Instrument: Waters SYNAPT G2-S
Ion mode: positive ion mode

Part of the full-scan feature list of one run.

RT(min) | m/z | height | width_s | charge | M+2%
12.53 | 943.709 | 3.7e2 | 2 | - | -
12.53 | 290.111 | 3.4e2 | 7 | - | -
12.53 | 855.586 | 2.3e2 | 4 | - | -
12.53 | 111.114 | 5.3e2 | 2 | - | -
12.53 | 678.483 | 5.0e2 | 2 | - | -
12.53 | 927.702 | 4.8e2 | 2 | - | -
12.53 | 614.492 | 3.5e2 | 2 | - | -
12.53 | 192.183 | 2.5e2 | 3 | - | -
12.54 | 283.287 | 4.4e2 | 4 | - | -
12.54 | 279.256 | 3.5e2 | 9 | - | -
12.54 | 768.133 | 2.5e2 | 4 | - | -
12.54 | 618.632 | 3.6e2 | 5 | - | -
12.54 | 407.355 | 3.4e2 | 3 | - | -
12.54 | 953.734 | 3.2e2 | 3 | - | -
12.54 | 927.725 | 3.0e2 | 4 | - | -
12.54 | 488.376 | 2.9e2 | 3 | - | -
12.54 | 702.543 | 2.7e2 | 1 | - | -
12.54 | 345.266 | 2.3e2 | 6 | - | -
12.55 | 518.210 | 4.4e2 | 2 | - | -
12.55 | 631.634 | 3.8e2 | 4 | 1 | -
12.55 | 325.239 | 2.7e2 | 4 | - | -
12.55 | 499.371 | 4.8e2 | 3 | - | -
12.55 | 350.275 | 3.9e2 | 4 | - | -
12.55 | 810.560 | 3.8e2 | 9 | - | -
12.55 | 556.454 | 3.8e2 | 5 | - | -
12.55 | 313.297 | 2.7e2 | 1 | - | -
12.56 | 929.702 | 4.9e2 | 3 | - | -
12.56 | 771.613 | 3.8e2 | 5 | - | -
12.56 | 372.366 | 3.0e2 | 5 | - | -
12.56 | 334.359 | 2.8e2 | 5 | - | -
12.56 | 634.456 | 2.6e2 | 3 | - | -
12.56 | 360.382 | 2.5e2 | 3 | - | -
12.56 | 814.608 | 2.3e2 | 3 | - | -
12.56 | 603.334 | 4.9e2 | 3 | - | -
12.56 | 171.174 | 3.6e2 | 1 | - | -
12.56 | 621.341 | 3.4e2 | 10 | - | -
12.56 | 301.310 | 3.1e2 | 2 | - | -
12.56 | 474.418 | 2.8e2 | 2 | - | -
12.56 | 1132.764 | 2.5e2 | 4 | - | -
12.56 | 199.204 | 2.4e2 | 2 | - | -
12.57 | 283.284 | 4.4e2 | 1 | - | -
12.57 | 678.480 | 3.5e2 | 2 | - | -
12.57 | 255.255 | 3.5e2 | 7 | - | -
12.57 | 620.608 | 3.4e2 | 3 | - | -
12.57 | 526.443 | 2.8e2 | 2 | - | -
12.57 | 679.490 | 3.2e2 | 4 | - | -
12.57 | 731.437 | 3.0e2 | 2 | - | -
12.57 | 945.706 | 2.9e2 | 2 | 1 | -
12.57 | 468.406 | 2.8e2 | 6 | - | -
12.57 | 482.421 | 2.6e2 | 3 | - | -
12.57 | 923.679 | 3.0e2 | 1 | - | -
12.57 | 282.301 | 2.9e2 | 2 | - | -
12.58 | 783.652 | 5.5e2 | 6 | - | -
12.58 | 927.712 | 3.9e2 | 2 | - | -
12.58 | 1131.778 | 3.7e2 | 4 | - | -
12.58 | 635.462 | 3.6e2 | 2 | - | -
12.58 | 780.670 | 3.2e2 | 2 | - | -
12.58 | 885.711 | 3.2e2 | 6 | - | -
12.58 | 409.297 | 2.2e2 | 2 | - | -
12.59 | 567.338 | 4.2e2 | 2 | - | -
12.59 | 290.110 | 4.0e2 | 2 | - | -
12.59 | 813.587 | 3.8e2 | 2 | - | -
12.59 | 453.300 | 3.1e2 | 8 | - | -
12.59 | 384.356 | 2.9e2 | 3 | - | -
12.59 | 605.486 | 2.7e2 | 3 | - | -
12.59 | 273.285 | 2.4e2 | 2 | - | -
12.59 | 383.331 | 2.4e2 | 4 | - | -
12.59 | 678.492 | 4.3e2 | 1 | - | -
12.59 | 954.714 | 4.0e2 | 10 | - | -
12.59 | 594.772 | 3.8e2 | 2 | - | -
12.59 | 415.339 | 3.8e2 | 3 | - | -
12.59 | 384.351 | 3.6e2 | 2 | - | -
12.59 | 577.538 | 2.8e2 | 2 | - | -
12.59 | 325.293 | 2.4e2 | 4 | - | -
12.59 | 619.324 | 4.3e2 | 7 | 1 | -
12.59 | 360.381 | 2.7e2 | 3 | - | -
12.60 | 493.404 | 4.1e2 | 11 | - | -
12.60 | 913.730 | 3.3e2 | 2 | - | -
12.60 | 281.269 | 2.7e2 | 2 | - | -
12.60 | 369.143 | 2.4e2 | 2 | - | -
12.60 | 792.671 | 5.5e2 | 8 | - | -
12.60 | 955.743 | 3.8e2 | 1 | - | -
12.60 | 301.163 | 3.4e2 | 2 | - | -
12.60 | 151.062 | 2.7e2 | 6 | - | -
12.60 | 443.353 | 2.4e2 | 8 | - | -
12.60 | 399.346 | 3.3e2 | 2 | - | -
12.60 | 620.604 | 2.5e2 | 2 | - | -
12.60 | 417.356 | 2.4e2 | 3 | - | -
12.61 | 507.323 | 4.1e2 | 1 | - | -
12.61 | 228.257 | 3.9e2 | 5 | - | -
12.61 | 941.695 | 2.8e2 | 13 | - | -
12.61 | 449.272 | 2.5e2 | 2 | - | -
12.61 | 377.346 | 2.4e2 | 2 | - | -
12.61 | 467.320 | 2.4e2 | 2 | - | -
12.61 | 678.482 | 4.7e2 | 8 | 1 | -
12.61 | 577.326 | 4.0e2 | 2 | - | -
12.61 | 1005.332 | 4.0e2 | 1 | - | -
12.61 | 967.703 | 2.2e2 | 4 | - | -
12.61 | 885.702 | 3.3e2 | 4 | 1 | -
12.61 | 89.081 | 3.2e2 | 6 | - | -
12.61 | 139.147 | 2.5e2 | 1 | - | -
12.61 | 1157.781 | 2.4e2 | 11 | - | -
12.62 | 622.801 | 5.2e2 | 2 | - | -
12.62 | 909.700 | 5.0e2 | 6 | 1 | -
12.62 | 783.569 | 3.3e2 | 4 | - | -
12.62 | 304.323 | 2.8e2 | 9 | - | -
12.62 | 204.110 | 2.8e2 | 9 | - | -
12.62 | 771.603 | 3.6e2 | 5 | - | -
12.62 | 620.611 | 3.1e2 | 4 | - | -
12.62 | 507.321 | 2.8e2 | 7 | - | -
12.62 | 843.589 | 2.8e2 | 2 | - | -
12.62 | 343.250 | 2.3e2 | 3 | - | -
12.63 | 598.352 | 4.0e2 | 2 | - | -
12.63 | 441.313 | 3.9e2 | 6 | - | -
12.63 | 372.369 | 3.6e2 | 6 | - | -
12.63 | 473.409 | 3.5e2 | 6 | 1 | -
12.63 | 926.685 | 3.0e2 | 5 | - | -
12.63 | 547.419 | 2.9e2 | 4 | - | -
12.63 | 591.440 | 2.8e2 | 9 | - | -
12.63 | 471.252 | 5.1e2 | 5 | - | -
12.63 | 1034.373 | 4.9e2 | 4 | - | -
12.63 | 598.346 | 3.5e2 | 4 | - | -
12.63 | 124.110 | 3.5e2 | 9 | - | -
12.63 | 467.314 | 3.3e2 | 3 | - | -
12.63 | 771.623 | 2.8e2 | 3 | - | -
12.63 | 1145.783 | 2.8e2 | 3 | - | -
12.63 | 603.541 | 2.6e2 | 6 | - | -
12.63 | 743.942 | 2.6e2 | 5 | - | -
12.63 | 883.686 | 2.6e2 | 2 | - | -
12.63 | 772.615 | 2.8e2 | 7 | - | -
12.63 | 498.417 | 2.4e2 | 3 | - | -
12.64 | 790.559 | 4.8e2 | 5 | - | -
12.64 | 133.087 | 4.6e2 | 6 | - | -
12.64 | 929.715 | 4.5e2 | 4 | - | -
12.64 | 187.168 | 2.5e2 | 4 | - | -
12.64 | 853.643 | 2.3e2 | 3 | - | -
12.66 | 151.120 | 5.3e2 | 6 | - | -
12.66 | 603.334 | 4.1e2 | 3 | - | -
12.66 | 911.710 | 3.5e2 | 5 | - | -
12.66 | 927.687 | 3.0e2 | 3 | - | -
12.66 | 658.483 | 2.7e2 | 6 | - | -
12.66 | 570.469 | 2.4e2 | 5 | - | -
12.67 | 955.716 | 4.2e2 | 7 | - | -
12.67 | 603.547 | 4.2e2 | 4 | - | -
12.67 | 632.579 | 2.7e2 | 7 | - | -
12.67 | 944.708 | 2.6e2 | 11 | - | -
12.67 | 927.702 | 5.1e2 | 5 | - | -
12.67 | 957.683 | 3.9e2 | 6 | - | -
12.67 | 768.122 | 2.9e2 | 5 | - | -
12.67 | 458.370 | 2.6e2 | 4 | - | -
12.67 | 236.191 | 2.6e2 | 5 | - | -
12.67 | 350.279 | 3.0e2 | 4 | - | -
12.67 | 642.525 | 3.0e2 | 4 | - | -
12.67 | 284.318 | 2.9e2 | 5 | - | -
12.67 | 730.939 | 2.8e2 | 1 | - | -
12.68 | 369.319 | 5.2e2 | 7 | - | -
12.68 | 384.355 | 4.3e2 | 10 | - | -
12.68 | 953.732 | 3.2e2 | 6 | 1 | -
12.68 | 400.401 | 2.5e2 | 4 | - | -
12.68 | 928.716 | 5.0e2 | 8 | - | -
12.68 | 954.708 | 4.2e2 | 5 | - | -
12.68 | 413.314 | 3.7e2 | 2 | - | -
12.68 | 397.313 | 3.3e2 | 5 | - | -
12.69 | 767.666 | 4.5e2 | 4 | - | -
12.69 | 631.631 | 4.2e2 | 8 | - | -
12.69 | 658.517 | 2.5e2 | 3 | - | -
12.69 | 330.277 | 2.3e2 | 3 | - | -
12.69 | 790.546 | 4.7e2 | 3 | - | -
12.71 | 228.254 | 4.8e2 | 2 | - | -
12.71 | 927.720 | 4.5e2 | 9 | - | -
12.71 | 467.389 | 4.2e2 | 10 | - | -
12.71 | 329.338 | 4.0e2 | 3 | - | -
12.71 | 503.391 | 3.8e2 | 7 | - | -
12.71 | 375.270 | 3.1e2 | 2 | - | -
12.71 | 471.251 | 5.0e2 | 1 | - | -
12.71 | 943.707 | 4.9e2 | 2 | - | -
12.71 | 547.412 | 4.0e2 | 3 | - | -
12.71 | 171.173 | 3.0e2 | 18 | - | -
12.71 | 813.602 | 2.8e2 | 5 | - | -
12.71 | 409.302 | 2.7e2 | 3 | - | -
12.71 | 843.616 | 2.7e2 | 4 | - | -
12.71 | 575.518 | 3.5e2 | 2 | - | -
12.71 | 615.500 | 2.9e2 | 3 | - | -
12.71 | 702.504 | 2.7e2 | 6 | - | -
12.72 | 487.228 | 3.0e2 | 2 | - | -
12.72 | 942.706 | 2.6e2 | 6 | - | -
12.72 | 730.932 | 2.6e2 | 3 | - | -
12.72 | 1132.767 | 3.6e2 | 8 | - | -
12.72 | 634.452 | 3.2e2 | 5 | - | -
12.72 | 784.579 | 2.5e2 | 3 | - | -
12.72 | 305.269 | 2.3e2 | 2 | - | -
12.73 | 441.338 | 5.1e2 | 6 | 1 | -
12.73 | 780.669 | 4.2e2 | 10 | - | -
12.73 | 787.601 | 3.0e2 | 2 | 1 | -
12.73 | 204.110 | 3.0e2 | 5 | - | -
12.73 | 605.487 | 2.8e2 | 9 | - | -
12.73 | 799.567 | 2.5e2 | 2 | - | -
12.73 | 945.715 | 2.4e2 | 9 | - | -
12.73 | 343.317 | 3.8e2 | 4 | - | -
12.73 | 392.364 | 3.6e2 | 8 | - | -
12.73 | 590.439 | 5.0e2 | 4 | - | -
12.73 | 272.282 | 4.6e2 | 2 | - | -
12.73 | 622.799 | 4.4e2 | 2 | - | -
12.73 | 787.574 | 4.4e2 | 1 | - | -
12.73 | 790.574 | 3.4e2 | 2 | - | -
12.73 | 598.499 | 3.3e2 | 5 | - | -
12.73 | 469.343 | 2.6e2 | 4 | - | -
12.73 | 369.145 | 2.6e2 | 1 | - | -
12.74 | 793.672 | 3.9e2 | 5 | 1 | -
12.74 | 408.388 | 3.3e2 | 6 | - | -
12.74 | 453.299 | 2.7e2 | 3 | - | -
12.74 | 599.512 | 2.3e2 | 4 | - | -
12.74 | 957.708 | 4.8e2 | 1 | - | -
12.74 | 630.636 | 3.5e2 | 2 | - | -
12.74 | 944.723 | 2.3e2 | 2 | - | -
12.74 | 381.272 | 5.0e2 | 8 | - | -
12.74 | 925.711 | 3.4e2 | 2 | - | -
12.74 | 595.271 | 2.9e2 | 3 | - | -
12.74 | 945.703 | 2.6e2 | 2 | - | -
12.74 | 760.583 | 2.5e2 | 4 | - | -
12.75 | 515.277 | 4.8e2 | 2 | - | -
12.75 | 556.454 | 3.1e2 | 3 | - | -
12.75 | 519.417 | 3.0e2 | 3 | - | -
12.75 | 941.675 | 2.9e2 | 3 | - | -
12.75 | 923.687 | 2.7e2 | 3 | - | -
12.75 | 415.342 | 2.6e2 | 7 | - | -
12.75 | 429.318 | 2.3e2 | 1 | - | -
12.75 | 945.773 | 3.6e2 | 10 | - | -
12.75 | 268.283 | 3.2e2 | 2 | - | -
12.75 | 399.343 | 3.1e2 | 3 | - | -
12.75 | 967.703 | 3.0e2 | 1 | - | -
12.75 | 619.633 | 2.5e2 | 11 | - | -
12.75 | 384.584 | 2.4e2 | 2 | - | -
12.76 | 547.416 | 4.3e2 | 2 | - | -
12.76 | 955.750 | 2.6e2 | 4 | - | -
12.76 | 487.222 | 2.6e2 | 3 | - | -
12.76 | 955.693 | 2.3e2 | 2 | - | -
12.76 | 622.804 | 4.6e2 | 6 | - | -
12.76 | 363.331 | 4.0e2 | 10 | - | -
12.76 | 360.385 | 3.9e2 | 2 | - | -
12.76 | 351.274 | 2.9e2 | 2 | - | -
12.76 | 926.686 | 2.8e2 | 3 | - | -
12.76 | 350.278 | 2.7e2 | 3 | - | -
12.76 | 809.667 | 2.3e2 | 4 | - | -
12.77 | 580.332 | 5.3e2 | 1 | - | -
12.77 | 341.113 | 5.2e2 | 3 | - | -
12.77 | 635.463 | 3.3e2 | 3 | - | -
12.77 | 784.659 | 3.0e2 | 4 | - | -
12.77 | 512.430 | 2.6e2 | 3 | - | -
12.77 | 313.238 | 2.5e2 | 5 | - | -
12.77 | 499.374 | 2.2e2 | 5 | - | -
12.77 | 531.254 | 4.4e2 | 6 | - | -
12.77 | 487.231 | 4.2e2 | 2 | - | -
12.77 | 284.316 | 4.1e2 | 5 | - | -
12.77 | 772.616 | 3.4e2 | 3 | - | -
12.77 | 686.552 | 3.2e2 | 3 | - | -
12.77 | 301.310 | 3.0e2 | 3 | - | -
12.78 | 912.729 | 5.2e2 | 6 | - | -
12.78 | 590.431 | 3.7e2 | 2 | - | -
12.78 | 578.533 | 3.4e2 | 10 | - | -
12.78 | 822.642 | 3.2e2 | 6 | - | -
12.78 | 399.291 | 2.3e2 | 2 | - | -
12.78 | 733.556 | 2.3e2 | 3 | - | -
12.78 | 935.719 | 3.1e2 | 5 | - | -
12.78 | 813.589 | 3.1e2 | 3 | - | -
12.78 | 798.629 | 2.8e2 | 8 | - | -
12.78 | 953.723 | 2.6e2 | 4 | - | -
12.78 | 183.217 | 2.6e2 | 1 | - | -
12.78 | 597.337 | 4.8e2 | 1 | 1 | -
12.78 | 594.771 | 4.2e2 | 5 | 2 | -
12.78 | 942.705 | 3.6e2 | 4 | - | -
12.78 | 787.582 | 3.3e2 | 3 | - | -
12.78 | 678.480 | 2.6e2 | 4 | - | -
12.78 | 969.716 | 2.6e2 | 4 | - | -
12.78 | 282.302 | 2.4e2 | 10 | - | -
12.78 | 227.152 | 2.3e2 | 2 | - | -
12.79 | 170.153 | 4.5e2 | 2 | - | -
12.79 | 619.323 | 3.4e2 | 2 | - | -
12.79 | 457.370 | 3.1e2 | 1 | - | -
12.79 | 658.517 | 3.0e2 | 6 | - | -
12.79 | 783.574 | 2.8e2 | 2 | - | -
12.79 | 930.739 | 5.0e2 | 3 | - | -
12.79 | 413.309 | 4.2e2 | 2 | - | -
12.79 | 732.552 | 3.2e2 | 4 | - | -
12.79 | 623.306 | 2.9e2 | 2 | - | -
12.79 | 397.313 | 2.9e2 | 8 | - | -
12.79 | 499.362 | 2.8e2 | 2 | - | -
12.79 | 818.580 | 2.7e2 | 2 | - | -
12.79 | 407.353 | 2.5e2 | 2 | - | -
12.79 | 601.317 | 2.4e2 | 5 | - | -
12.79 | 551.518 | 3.5e2 | 6 | - | -
12.79 | 632.641 | 3.1e2 | 4 | - | -
12.79 | 313.296 | 2.5e2 | 7 | - | -
12.80 | 791.562 | 3.7e2 | 3 | - | -
12.80 | 399.269 | 3.7e2 | 5 | - | -
12.80 | 284.319 | 3.4e2 | 3 | - | -
12.80 | 473.340 | 3.2e2 | 2 | - | -
12.80 | 1004.310 | 2.9e2 | 1 | - | -
12.80 | 827.639 | 2.7e2 | 2 | - | -
12.80 | 140.026 | 2.7e2 | 4 | - | -
12.80 | 417.356 | 2.6e2 | 3 | - | -
12.80 | 383.329 | 2.5e2 | 4 | - | -
12.80 | 614.493 | 2.4e2 | 5 | - | -
12.80 | 474.422 | 2.3e2 | 2 | - | -
12.80 | 813.608 | 4.3e2 | 2 | - | -
12.80 | 959.702 | 3.0e2 | 3 | - | -
12.80 | 570.470 | 2.7e2 | 3 | - | -
12.81 | 790.567 | 4.4e2 | 4 | - | -
12.81 | 615.505 | 3.6e2 | 6 | - | -
12.81 | 413.286 | 2.7e2 | 2 | - | -
12.81 | 350.275 | 4.6e2 | 10 | - | -
12.81 | 559.300 | 4.1e2 | 5 | - | -
12.81 | 354.307 | 3.7e2 | 7 | - | -
12.81 | 421.359 | 3.1e2 | 4 | - | -
12.81 | 897.667 | 2.8e2 | 1 | - | -
12.81 | 271.177 | 2.4e2 | 6 | - | -
12.81 | 579.543 | 2.3e2 | 8 | - | -
12.81 | 467.312 | 2.3e2 | 6 | - | -
12.81 | 678.484 | 3.6e2 | 10 | - | -
12.81 | 620.609 | 3.3e2 | 7 | - | -
12.81 | 341.326 | 2.8e2 | 8 | - | -
12.81 | 871.584 | 2.7e2 | 2 | - | -
12.81 | 642.524 | 2.6e2 | 2 | - | -
12.81 | 771.598 | 2.3e2 | 2 | - | -
12.82 | 790.554 | 3.8e2 | 4 | - | -
12.82 | 575.272 | 3.2e2 | 2 | - | -
12.82 | 515.274 | 3.2e2 | 1 | - | -
12.82 | 925.697 | 4.6e2 | 8 | - | -
12.82 | 575.515 | 4.4e2 | 4 | - | -
12.82 | 594.778 | 4.3e2 | 1 | - | -
12.82 | 688.520 | 4.2e2 | 7 | - | -
12.82 | 925.682 | 5.0e2 | 2 | - | -
12.82 | 502.393 | 4.3e2 | 3 | - | -
12.82 | 731.429 | 3.8e2 | 2 | - | -
12.82 | 722.513 | 3.0e2 | 4 | - | -
12.82 | 631.500 | 2.8e2 | 2 | - | -
12.83 | 771.613 | 4.1e2 | 10 | - | -
12.83 | 955.722 | 3.8e2 | 5 | - | -
12.83 | 491.390 | 2.3e2 | 3 | - | -
12.83 | 789.587 | 2.2e2 | 3 | - | -
12.83 | 766.532 | 3.7e2 | 9 | - | -
12.83 | 286.360 | 3.7e2 | 5 | - | -
12.83 | 941.695 | 3.6e2 | 5 | - | -
12.83 | 923.680 | 2.8e2 | 5 | - | -
12.83 | 465.375 | 2.4e2 | 2 | - | -
12.83 | 89.081 | 2.4e2 | 3 | - | -
12.83 | 685.562 | 2.2e2 | 5 | - | -
12.84 | 1157.778 | 3.9e2 | 5 | - | -
12.84 | 230.113 | 2.6e2 | 7 | - | -
12.84 | 703.550 | 2.4e2 | 2 | - | -
12.84 | 419.330 | 2.3e2 | 2 | - | -
12.84 | 967.702 | 3.3e2 | 2 | - | -
12.84 | 810.555 | 2.9e2 | 6 | 1 | -
12.84 | 400.392 | 2.8e2 | 4 | - | -
12.84 | 901.703 | 2.5e2 | 6 | - | -
12.84 | 580.329 | 2.3e2 | 2 | - | -
12.84 | 458.366 | 3.8e2 | 17 | - | -
12.84 | 512.428 | 3.0e2 | 1 | - | -
12.84 | 327.256 | 2.8e2 | 6 | - | -
12.84 | 615.498 | 2.7e2 | 2 | - | -
12.85 | 955.702 | 3.2e2 | 1 | 1 | -
12.85 | 798.623 | 3.0e2 | 5 | - | -
12.85 | 589.489 | 2.9e2 | 3 | - | -
12.85 | 474.419 | 2.6e2 | 5 | - | -
12.85 | 955.677 | 2.6e2 | 7 | - | -
12.85 | 575.268 | 4.9e2 | 2 | - | -
12.85 | 1131.756 | 3.7e2 | 5 | - | -
12.85 | 199.205 | 3.1e2 | 6 | - | -
12.85 | 944.706 | 2.7e2 | 12 | - | -
12.85 | 787.586 | 2.6e2 | 3 | - | -
12.85 | 1158.782 | 2.5e2 | 1 | - | -
12.85 | 814.610 | 2.4e2 | 4 | - | -
12.85 | 657.587 | 2.4e2 | 4 | - | -
12.86 | 392.366 | 3.2e2 | 5 | - | -
12.86 | 951.714 | 3.1e2 | 6 | - | -
12.86 | 632.578 | 2.6e2 | 4 | - | -
12.86 | 788.602 | 2.5e2 | 4 | - | -
12.86 | 512.435 | 5.4e2 | 2 | - | -
12.86 | 844.597 | 2.2e2 | 2 | - | -
12.87 | 326.401 | 3.6e2 | 3 | - | -
12.87 | 595.277 | 2.7e2 | 4 | - | -
12.87 | 781.679 | 2.7e2 | 5 | - | -
12.88 | 457.366 | 5.5e2 | 8 | - | -
12.88 | 413.345 | 3.4e2 | 5 | - | -
12.88 | 162.087 | 2.6e2 | 1 | - | -
12.88 | 761.595 | 2.6e2 | 3 | - | -
12.88 | 580.340 | 2.4e2 | 4 | - | -
12.88 | 554.478 | 2.3e2 | 8 | - | -
12.88 | 449.390 | 4.7e2 | 4 | - | -
12.88 | 631.573 | 4.7e2 | 7 | - | -
12.88 | 493.400 | 4.6e2 | 4 | - | -
12.88 | 551.346 | 3.4e2 | 3 | - | -
12.88 | 324.348 | 3.3e2 | 3 | - | -
12.88 | 686.558 | 2.9e2 | 3 | - | -
12.88 | 351.275 | 2.4e2 | 5 | - | -
12.88 | 1034.370 | 3.2e2 | 4 | - | -
12.88 | 618.620 | 2.8e2 | 6 | - | -
12.88 | 937.737 | 2.7e2 | 14 | - | -
12.91 | 943.719 | 5.4e2 | 8 | - | -
12.91 | 1004.336 | 4.8e2 | 5 | - | -
